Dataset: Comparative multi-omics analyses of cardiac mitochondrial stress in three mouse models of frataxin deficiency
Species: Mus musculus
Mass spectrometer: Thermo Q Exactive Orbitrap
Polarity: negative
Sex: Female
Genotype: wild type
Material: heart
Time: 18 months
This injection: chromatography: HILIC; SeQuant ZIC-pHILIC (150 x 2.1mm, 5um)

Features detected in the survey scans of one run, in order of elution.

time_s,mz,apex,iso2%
903,154.993,2.7e4,-
903,168.999,2.6e4,-
903,177.092,1.7e4,-
903,358.054,1.7e4,-
905,176.035,5.8e4,-
905,144.992,2.3e4,-
905,106.041,2.2e4,-
905,195.077,1.6e4,-
905,125.061,1.5e4,-
906,114.936,8.1e4,-
906,191.013,6.8e4,-
906,138.031,5.9e4,-
906,123.045,3.6e4,-
906,203.023,3.1e4,-
906,290.172,2.6e4,-
906,184.955,2.6e4,-
906,191.005,2.1e4,-
906,327.114,1.8e4,-
906,120.045,1.8e4,-
906,186.077,1.5e4,-
906,117.024,1.5e4,-
907,304.188,7.6e4,-
907,177.048,2.9e4,-
907,175.025,2.7e4,-
907,112.990,1.9e4,-
907,119.039,1.7e4,-
909,304.061,4.8e4,-
909,135.031,4.6e4,-
909,164.028,3.4e4,-
909,191.034,3.3e4,-
909,192.030,3.0e4,-
909,157.025,1.6e4,-
909,146.036,1.5e4,-
910,190.949,2.7e4,-
910,231.087,2.0e4,-
910,193.062,1.9e4,-
910,193.050,1.6e4,-
911,119.025,2.3e4,-
911,222.077,1.8e4,-
911,185.155,1.6e4,-
